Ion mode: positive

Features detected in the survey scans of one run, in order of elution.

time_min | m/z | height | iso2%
0.10 | 143.965 | 2.0e1 | -
0.14 | 128.957 | 3.7e1 | -
0.19 | 145.933 | 2.4e1 | -
0.26 | 143.961 | 2.6e1 | -
0.27 | 128.955 | 4.2e1 | -
0.30 | 118.946 | 1.4e1 | -
0.31 | 186.957 | 2.1e1 | -
0.31 | 142.960 | 1.3e1 | -
0.35 | 117.939 | 2.3e1 | -
0.35 | 142.963 | 1.4e1 | -
0.40 | 128.958 | 3.5e1 | -
0.45 | 128.953 | 4.6e1 | -
0.47 | 145.937 | 3.3e1 | -
0.47 | 143.962 | 2.4e1 | -
0.50 | 112.963 | 1.4e1 | -
0.51 | 158.006 | 2.2e1 | -
0.57 | 145.935 | 3.2e1 | -
0.64 | 158.964 | 6.5e1 | -
0.66 | 143.958 | 1.4e1 | -
0.68 | 146.167 | 4.9e1 | -
0.69 | 203.917 | 1.9e1 | -
0.70 | 123.047 | 4.4e1 | -
0.70 | 133.004 | 4.2e1 | -
0.70 | 297.928 | 3.9e1 | -
0.70 | 302.876 | 1.5e1 | -
0.70 | 789.740 | 1.4e1 | -
0.71 | 555.817 | 7.4e1 | -
0.71 | 528.845 | 7.0e1 | -
0.71 | 614.830 | 6.8e1 | -
0.71 | 869.753 | 6.6e1 | -
0.71 | 481.829 | 6.1e1 | -
0.71 | 582.855 | 6.0e1 | -
0.71 | 226.988 | 5.9e1 | -
0.71 | 785.761 | 4.5e1 | -
0.71 | 675.774 | 3.7e1 | -
0.71 | 787.745 | 3.6e1 | -
0.71 | 110.684 | 3.4e1 | -
0.71 | 152.037 | 3.1e1 | -
0.71 | 839.769 | 3.1e1 | -
0.71 | 680.766 | 2.7e1 | -
0.71 | 725.814 | 2.5e1 | -
0.71 | 110.265 | 2.4e1 | -
0.71 | 368.865 | 2.3e1 | -
0.72 | 296.932 | 7.4e1 | -
0.72 | 703.732 | 5.3e1 | -
0.72 | 241.992 | 4.8e1 | -
0.72 | 327.885 | 4.7e1 | -
0.72 | 110.320 | 4.3e1 | -
0.72 | 583.846 | 4.3e1 | -
0.72 | 115.997 | 3.9e1 | -
0.72 | 538.844 | 3.1e1 | -
0.72 | 729.791 | 3.0e1 | -
0.72 | 732.691 | 2.8e1 | -
0.72 | 986.691 | 2.1e1 | -
0.72 | 653.813 | 1.5e1 | -
0.73 | 215.913 | 6.4e1 | -
0.73 | 701.737 | 6.4e1 | -
0.73 | 584.849 | 6.0e1 | -
0.73 | 256.933 | 6.0e1 | -
0.73 | 443.850 | 5.4e1 | -
0.73 | 499.862 | 4.5e1 | -
0.73 | 354.916 | 2.6e1 | -
0.73 | 714.744 | 2.6e1 | -
0.73 | 799.742 | 1.7e1 | -
0.73 | 170.063 | 1.3e1 | -
0.74 | 141.964 | 5.7e1 | -
0.74 | 105.010 | 3.5e1 | -
0.74 | 117.951 | 3.5e1 | -
0.80 | 1144.322 | 6.0e1 | -
0.83 | 348.760 | 7.5e1 | -
0.83 | 167.021 | 6.1e1 | -
0.85 | 131.055 | 7.2e1 | -
0.85 | 328.987 | 2.2e1 | -
0.85 | 149.066 | 7.7e1 | -
0.85 | 120.069 | 5.1e1 | -
0.86 | 134.052 | 5.6e1 | -
0.86 | 277.022 | 2.7e1 | -
0.87 | 118.090 | 3.1e1 | -
0.91 | 111.050 | 5.3e1 | -
0.91 | 120.072 | 2.9e1 | -
0.92 | 666.130 | 6.8e1 | -
0.92 | 271.073 | 6.5e1 | -
0.93 | 152.058 | 5.0e1 | -
0.93 | 686.200 | 4.6e1 | -
0.93 | 112.055 | 4.3e1 | -
0.93 | 187.107 | 4.0e1 | -
0.93 | 638.168 | 3.5e1 | -
0.93 | 115.044 | 3.0e1 | -
0.94 | 448.140 | 7.7e1 | -
0.94 | 1032.217 | 7.5e1 | -
0.94 | 332.120 | 7.5e1 | -
0.94 | 1049.231 | 5.5e1 | -
0.94 | 991.215 | 5.2e1 | -
0.94 | 708.162 | 5.2e1 | -
0.94 | 106.053 | 3.0e1 | -
0.95 | 712.137 | 7.2e1 | -
0.95 | 247.040 | 6.2e1 | -
0.95 | 396.020 | 6.1e1 | -
0.95 | 525.628 | 5.3e1 | -
0.95 | 541.103 | 4.4e1 | -
0.96 | 805.119 | 7.3e1 | -
0.96 | 1139.139 | 6.4e1 | -
0.96 | 1543.206 | 5.9e1 | -
0.96 | 185.003 | 3.0e1 | -
0.96 | 728.087 | 2.9e1 | -
0.96 | 499.085 | 6.1e1 | -
0.96 | 837.056 | 5.1e1 | -
0.96 | 576.055 | 5.0e1 | -
0.96 | 776.055 | 5.0e1 | -
0.96 | 354.090 | 4.1e1 | -
0.97 | 1201.136 | 7.3e1 | -
0.97 | 518.978 | 4.5e1 | -
0.97 | 397.022 | 1.9e1 | -
0.98 | 807.112 | 2.9e1 | -
0.98 | 508.990 | 2.2e1 | -
0.98 | 174.892 | 1.8e1 | -
0.99 | 585.067 | 5.2e1 | -
0.99 | 463.041 | 3.2e1 | -
0.99 | 244.982 | 3.1e1 | -
0.99 | 138.059 | 2.1e1 | -
1.00 | 843.087 | 5.3e1 | -
1.00 | 494.993 | 3.4e1 | -
1.00 | 897.014 | 3.1e1 | -
1.00 | 102.062 | 2.8e1 | -
1.00 | 1141.107 | 2.3e1 | -
1.00 | 862.086 | 1.5e1 | -
1.01 | 501.002 | 5.0e1 | -
1.01 | 1239.100 | 4.4e1 | -
1.01 | 1202.099 | 3.1e1 | -
1.01 | 106.055 | 1.5e1 | -
1.02 | 543.080 | 4.6e1 | -
1.02 | 541.092 | 1.5e1 | -
1.03 | 367.089 | 2.6e1 | -
1.03 | 517.974 | 2.2e1 | -
1.04 | 836.070 | 4.2e1 | -
1.04 | 531.035 | 2.8e1 | -
1.04 | 775.083 | 2.2e1 | -
1.04 | 491.153 | 2.1e1 | -
1.05 | 275.985 | 4.2e1 | -
1.05 | 102.058 | 2.7e1 | -
1.05 | 434.994 | 1.3e1 | -
1.06 | 261.031 | 4.6e1 | -
1.06 | 279.037 | 3.4e1 | -
1.07 | 396.011 | 5.9e1 | -
1.07 | 494.987 | 4.6e1 | -
1.07 | 493.988 | 2.3e1 | -
1.07 | 335.051 | 2.1e1 | -
1.07 | 537.043 | 1.4e1 | -
1.09 | 123.055 | 2.3e1 | -
1.09 | 276.102 | 1.6e1 | -
1.09 | 174.895 | 1.5e1 | -
1.11 | 396.017 | 5.8e1 | -
1.12 | 157.009 | 2.1e1 | -
1.12 | 275.979 | 3.2e1 | -
1.12 | 837.066 | 2.6e1 | -
1.12 | 210.943 | 1.6e1 | -
1.12 | 321.946 | 1.5e1 | -
1.12 | 106.057 | 1.3e1 | -
1.13 | 499.082 | 2.8e1 | -
1.13 | 265.011 | 1.9e1 | -
1.13 | 264.017 | 1.7e1 | -
1.13 | 115.043 | 1.3e1 | -
1.14 | 138.061 | 1.9e1 | -
1.14 | 205.948 | 1.7e1 | -
1.14 | 291.019 | 1.5e1 | -
1.15 | 530.033 | 1.9e1 | -
1.16 | 133.061 | 1.5e1 | -
1.16 | 836.069 | 1.4e1 | -
1.18 | 366.100 | 2.4e1 | -
1.19 | 543.095 | 5.7e1 | -
1.19 | 275.987 | 5.5e1 | -
1.20 | 362.985 | 4.6e1 | -
1.20 | 448.142 | 1.5e1 | -
1.21 | 739.110 | 1.8e1 | -
1.22 | 325.030 | 7.7e1 | -
1.23 | 276.110 | 5.3e1 | -
1.23 | 147.077 | 3.8e1 | -
1.23 | 133.041 | 1.6e1 | -
1.23 | 325.110 | 1.9e1 | -
1.24 | 558.040 | 1.8e1 | -
1.25 | 129.020 | 2.2e1 | -
1.26 | 396.021 | 5.8e1 | -
1.26 | 275.982 | 5.3e1 | -
1.26 | 738.098 | 2.3e1 | -
1.26 | 589.037 | 1.6e1 | -
1.27 | 165.056 | 2.9e1 | -
1.27 | 141.964 | 2.9e1 | -
1.27 | 115.044 | 1.8e1 | -
1.27 | 441.002 | 1.3e1 | -
1.28 | 739.112 | 2.1e1 | -
1.28 | 145.053 | 1.9e1 | -
1.29 | 148.064 | 6.0e1 | -
1.29 | 275.986 | 5.4e1 | -
1.29 | 128.956 | 1.6e1 | -
1.30 | 174.071 | 2.4e1 | -
1.31 | 152.059 | 6.4e1 | -
1.31 | 543.082 | 6.0e1 | -
1.32 | 115.040 | 1.5e1 | -
1.33 | 161.094 | 6.4e1 | -
1.33 | 124.047 | 4.4e1 | -
1.33 | 189.034 | 1.5e1 | -
1.34 | 136.062 | 6.7e1 | -
1.34 | 148.061 | 5.1e1 | -
1.34 | 157.016 | 2.5e1 | -
1.34 | 158.964 | 2.3e1 | -
1.34 | 169.019 | 1.4e1 | -
1.34 | 382.057 | 3.9e1 | -
1.36 | 127.043 | 2.3e1 | -
1.36 | 128.953 | 1.4e1 | -
1.36 | 201.957 | 1.3e1 | -
1.37 | 139.005 | 3.2e1 | -
1.38 | 128.953 | 1.4e1 | -
1.39 | 113.967 | 1.7e1 | -
1.40 | 453.940 | 1.7e1 | -
1.41 | 104.059 | 4.1e1 | -
1.42 | 141.963 | 2.9e1 | -
1.42 | 383.065 | 2.1e1 | -
1.42 | 102.060 | 1.3e1 | -
1.43 | 365.091 | 3.0e1 | -
1.45 | 141.960 | 2.8e1 | -
1.47 | 261.047 | 2.2e1 | -
1.48 | 462.953 | 6.6e1 | -
1.48 | 143.036 | 5.1e1 | -
1.48 | 425.985 | 1.4e1 | -
1.49 | 227.013 | 7.7e1 | -
1.49 | 113.029 | 7.2e1 | -
1.49 | 222.058 | 3.7e1 | -
1.49 | 452.959 | 2.5e1 | -
1.50 | 450.950 | 6.1e1 | -
1.50 | 247.124 | 5.1e1 | -
1.50 | 157.012 | 5.0e1 | -
1.50 | 141.021 | 4.4e1 | -
1.50 | 291.938 | 1.3e1 | -
1.51 | 440.960 | 6.3e1 | -
1.51 | 215.012 | 4.3e1 | -
1.51 | 589.023 | 3.5e1 | -
1.51 | 407.005 | 2.8e1 | -
1.51 | 588.024 | 2.7e1 | -
1.51 | 321.984 | 2.0e1 | -
1.51 | 591.030 | 1.3e1 | -
1.51 | 111.014 | 6.9e1 | -
1.51 | 230.985 | 5.6e1 | -
1.51 | 406.125 | 3.2e1 | -
1.51 | 568.105 | 2.2e1 | -
1.51 | 293.568 | 1.5e1 | -
1.52 | 673.133 | 6.5e1 | -
1.52 | 408.999 | 6.3e1 | -
1.53 | 348.052 | 5.0e1 | -
1.53 | 287.976 | 2.4e1 | -
1.53 | 175.114 | 2.0e1 | -
1.53 | 428.007 | 1.4e1 | -
1.54 | 104.109 | 3.2e1 | -
1.54 | 188.092 | 1.6e1 | -
1.56 | 349.069 | 1.3e1 | -
1.57 | 158.964 | 3.1e1 | -
1.57 | 346.106 | 2.2e1 | -
1.57 | 246.143 | 1.4e1 | -
1.59 | 381.058 | 6.5e1 | -
1.59 | 166.061 | 4.4e1 | -
1.60 | 141.961 | 4.4e1 | -
1.60 | 256.120 | 3.6e1 | -
1.61 | 130.970 | 2.9e1 | -
1.62 | 381.064 | 6.3e1 | -
1.62 | 113.972 | 2.5e1 | -
1.63 | 170.082 | 2.8e1 | -
1.63 | 211.957 | 2.2e1 | -
1.65 | 322.579 | 2.1e1 | -
1.68 | 113.971 | 2.5e1 | -
1.68 | 147.049 | 1.4e1 | -
1.69 | 241.155 | 1.3e1 | -
1.73 | 141.962 | 5.4e1 | -
1.74 | 182.081 | 5.7e1 | -
1.74 | 166.060 | 3.6e1 | -
1.76 | 348.051 | 4.4e1 | -
1.76 | 117.938 | 1.6e1 | -
1.77 | 348.056 | 2.7e1 | -
1.78 | 128.956 | 3.2e1 | -
1.78 | 190.067 | 2.1e1 | -
1.79 | 697.020 | 1.5e1 | -
1.79 | 143.961 | 1.5e1 | -
1.80 | 158.961 | 5.2e1 | -
1.80 | 696.029 | 4.8e1 | -
1.80 | 385.066 | 4.5e1 | -
1.80 | 130.968 | 3.2e1 | -
1.80 | 148.061 | 2.4e1 | -
1.81 | 330.049 | 7.8e1 | -
1.81 | 158.964 | 3.5e1 | -
1.82 | 816.207 | 2.4e1 | -
1.85 | 205.030 | 6.2e1 | -
1.85 | 145.014 | 2.7e1 | -
1.85 | 199.938 | 1.5e1 | -
1.86 | 147.047 | 7.5e1 | -
1.86 | 167.062 | 1.4e1 | -
1.87 | 166.059 | 6.4e1 | -
1.87 | 113.969 | 3.5e1 | -
1.87 | 409.061 | 3.5e1 | -
1.87 | 259.040 | 3.3e1 | -
1.88 | 269.156 | 6.2e1 | -
1.88 | 289.959 | 5.1e1 | -
1.88 | 119.052 | 4.8e1 | -
1.88 | 269.557 | 2.7e1 | -
1.88 | 148.054 | 2.1e1 | -
1.89 | 289.964 | 7.4e1 | -
1.89 | 407.973 | 5.7e1 | -
1.89 | 152.059 | 3.9e1 | -
1.89 | 213.121 | 1.5e1 | -
1.89 | 275.005 | 3.7e1 | -
1.89 | 113.967 | 3.5e1 | -
1.89 | 213.977 | 2.5e1 | -
1.89 | 226.009 | 2.0e1 | -
1.91 | 241.150 | 7.6e1 | -
1.91 | 142.054 | 4.5e1 | -
1.92 | 205.032 | 5.6e1 | -
1.92 | 188.055 | 2.4e1 | -
1.93 | 169.010 | 2.9e1 | -
1.97 | 229.146 | 5.2e1 | -
1.97 | 260.153 | 5.1e1 | -
1.97 | 121.067 | 3.2e1 | -
1.98 | 186.950 | 1.5e1 | -
1.99 | 247.123 | 3.3e1 | -
2.00 | 318.151 | 1.3e1 | -
2.01 | 153.071 | 1.3e1 | -
2.02 | 288.198 | 3.2e1 | -
2.03 | 116.074 | 3.5e1 | -
2.03 | 322.070 | 1.4e1 | -
2.04 | 133.109 | 6.4e1 | -
2.05 | 284.088 | 7.4e1 | -
2.05 | 474.185 | 2.3e1 | -
2.05 | 148.059 | 1.5e1 | -
2.06 | 435.186 | 1.3e1 | -
2.06 | 186.075 | 1.7e1 | -
2.07 | 158.007 | 2.1e1 | -
2.11 | 334.147 | 6.7e1 | -
2.11 | 184.059 | 3.2e1 | -
2.13 | 316.141 | 1.6e1 | -
2.14 | 422.087 | 2.4e1 | -
2.14 | 115.969 | 1.3e1 | -
2.15 | 113.967 | 4.7e1 | -
2.16 | 203.135 | 3.5e1 | -
2.16 | 102.019 | 1.3e1 | -
2.16 | 478.075 | 4.5e1 | -
2.19 | 113.970 | 4.9e1 | -
2.19 | 481.082 | 2.5e1 | -
2.20 | 307.064 | 1.9e1 | -
2.21 | 143.959 | 1.4e1 | -
2.22 | 150.057 | 6.7e1 | -
2.25 | 179.073 | 1.7e1 | -
2.26 | 177.099 | 1.3e1 | -
2.27 | 160.078 | 6.7e1 | -
2.27 | 351.092 | 6.3e1 | -
2.27 | 130.971 | 4.3e1 | -
2.28 | 253.114 | 2.0e1 | -
2.29 | 538.097 | 6.0e1 | -
2.30 | 114.973 | 1.3e1 | -
2.32 | 189.122 | 7.0e1 | -
2.33 | 283.119 | 7.2e1 | -
2.33 | 130.973 | 4.4e1 | -
2.33 | 346.185 | 2.0e1 | -
2.36 | 203.053 | 2.1e1 | -
2.37 | 297.101 | 1.8e1 | -
2.38 | 130.011 | 1.7e1 | -
2.39 | 217.149 | 6.4e1 | -
2.39 | 111.024 | 1.6e1 | -
2.42 | 305.110 | 5.3e1 | -
2.42 | 128.955 | 4.4e1 | -
2.42 | 179.049 | 2.5e1 | -
2.45 | 281.098 | 2.2e1 | -
2.45 | 166.090 | 1.3e1 | -
2.48 | 443.128 | 2.6e1 | -
2.49 | 452.146 | 3.2e1 | -
2.49 | 288.183 | 2.0e1 | -
2.50 | 189.956 | 4.8e1 | -
2.51 | 247.962 | 4.9e1 | -
2.51 | 191.970 | 1.7e1 | -
2.51 | 291.972 | 1.3e1 | -
2.52 | 345.197 | 1.7e1 | -
2.52 | 180.085 | 1.3e1 | -
2.53 | 160.999 | 1.5e1 | -
2.54 | 107.053 | 1.6e1 | -
2.55 | 131.050 | 5.6e1 | -
2.55 | 103.059 | 4.1e1 | -
2.56 | 145.930 | 1.3e1 | -
2.58 | 113.968 | 5.4e1 | -
2.58 | 379.143 | 5.0e1 | -
2.59 | 114.974 | 1.6e1 | -
2.60 | 338.085 | 6.2e1 | -
2.60 | 141.962 | 4.3e1 | -
2.60 | 186.952 | 2.2e1 | -
2.61 | 368.083 | 7.9e1 | -
2.61 | 158.003 | 2.4e1 | -
2.65 | 155.036 | 6.2e1 | -
2.65 | 370.988 | 3.9e1 | -
2.66 | 382.149 | 5.4e1 | -
2.66 | 165.056 | 4.8e1 | -
2.66 | 123.050 | 3.2e1 | -
2.68 | 433.172 | 1.8e1 | -
2.70 | 233.146 | 3.6e1 | -
2.71 | 221.119 | 6.5e1 | -
2.71 | 102.019 | 1.3e1 | -
2.73 | 173.128 | 3.4e1 | -
